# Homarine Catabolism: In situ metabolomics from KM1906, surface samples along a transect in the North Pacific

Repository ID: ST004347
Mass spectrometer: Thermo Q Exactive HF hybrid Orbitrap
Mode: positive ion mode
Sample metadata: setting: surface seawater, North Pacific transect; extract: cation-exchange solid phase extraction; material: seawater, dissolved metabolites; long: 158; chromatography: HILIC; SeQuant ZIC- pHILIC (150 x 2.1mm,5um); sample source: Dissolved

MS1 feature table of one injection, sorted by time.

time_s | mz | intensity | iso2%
664 | 164.981 | 1.8e4 | -
664 | 70.041 | 1.7e4 | -
664 | 101.079 | 1.7e4 | -
665 | 113.060 | 2.5e4 | -
665 | 398.913 | 2.3e4 | -
665 | 170.154 | 1.8e4 | -
665 | 215.164 | 1.8e4 | -
665 | 480.862 | 1.6e4 | -
665 | 182.027 | 1.5e4 | -
666 | 139.027 | 5.5e4 | -
666 | 73.040 | 1.8e4 | -
666 | 139.075 | 1.6e4 | -
666 | 99.067 | 1.6e4 | -
666 | 142.996 | 1.4e4 | -
667 | 129.066 | 2.2e4 | -
667 | 304.900 | 2.1e4 | -
667 | 209.154 | 1.6e4 | -
668 | 382.130 | 2.9e4 | -
668 | 77.039 | 2.9e4 | -
668 | 122.060 | 2.0e4 | -
668 | 102.067 | 1.6e4 | -
668 | 106.053 | 1.5e4 | -
668 | 207.018 | 1.5e4 | -
669 | 212.212 | 1.7e4 | -
669 | 369.135 | 1.7e4 | -
669 | 356.279 | 1.5e4 | -
670 | 210.998 | 2.1e4 | -
670 | 318.896 | 2.1e4 | -
671 | 120.066 | 2.3e4 | -
671 | 229.199 | 1.6e4 | -
671 | 185.117 | 1.5e4 | -
672 | 335.978 | 4.9e4 | -
672 | 202.144 | 1.8e4 | -
672 | 274.910 | 1.6e4 | -
672 | 374.853 | 1.6e4 | -
672 | 301.884 | 1.5e4 | -
672 | 248.164 | 1.5e4 | -
672 | 124.041 | 1.5e4 | -
672 | 127.112 | 1.5e4 | -
672 | 468.941 | 1.5e4 | -
673 | 279.903 | 4.1e4 | -
673 | 149.117 | 1.8e4 | -
673 | 253.946 | 1.7e4 | -
673 | 476.891 | 1.7e4 | -
673 | 547.915 | 1.6e4 | -
673 | 129.091 | 1.5e4 | -
673 | 476.815 | 1.5e4 | -
674 | 378.862 | 5.4e4 | -
674 | 161.009 | 2.8e4 | -
674 | 84.045 | 2.0e4 | -
675 | 438.829 | 3.6e4 | -
675 | 238.986 | 2.2e4 | -
675 | 140.037 | 2.1e4 | -
675 | 206.102 | 1.8e4 | -
675 | 536.781 | 1.5e4 | -
675 | 155.118 | 1.5e4 | -
676 | 193.002 | 1.5e4 | -
676 | 135.067 | 1.4e4 | -
677 | 130.050 | 5.2e4 | -
678 | 227.272 | 1.8e4 | -
678 | 241.003 | 1.7e4 | -
679 | 133.061 | 2.5e4 | -
679 | 155.043 | 2.3e4 | -
679 | 102.067 | 1.7e4 | -
679 | 314.147 | 1.6e4 | -
679 | 436.342 | 1.5e4 | -
679 | 99.067 | 1.7e4 | -
679 | 452.881 | 1.7e4 | -
680 | 396.395 | 2.1e4 | -
681 | 188.128 | 1.7e4 | -
681 | 147.080 | 1.6e4 | -
681 | 153.077 | 1.6e4 | -
681 | 202.180 | 1.5e4 | -
681 | 126.091 | 1.5e4 | -
682 | 115.087 | 2.1e4 | -
682 | 712.943 | 1.9e4 | -
682 | 191.111 | 1.8e4 | -
682 | 140.107 | 1.7e4 | -
683 | 140.143 | 1.5e4 | -
683 | 164.981 | 1.5e4 | -
684 | 149.117 | 1.7e4 | -
684 | 122.060 | 1.7e4 | -
684 | 82.066 | 1.6e4 | -
684 | 124.051 | 1.4e4 | -
685 | 146.092 | 5.4e4 | -
685 | 412.993 | 2.1e4 | -
685 | 219.936 | 1.6e4 | -
685 | 215.164 | 1.5e4 | -
686 | 360.150 | 2.5e4 | -
686 | 391.011 | 2.2e4 | -
686 | 145.097 | 1.9e4 | -
686 | 452.018 | 1.8e4 | -
686 | 170.154 | 1.6e4 | -
686 | 169.086 | 1.5e4 | -
686 | 574.955 | 1.5e4 | -
687 | 727.086 | 4.1e4 | -
687 | 705.104 | 3.6e4 | -
687 | 634.966 | 3.4e4 | -
687 | 556.989 | 3.0e4 | -
687 | 648.962 | 2.6e4 | -
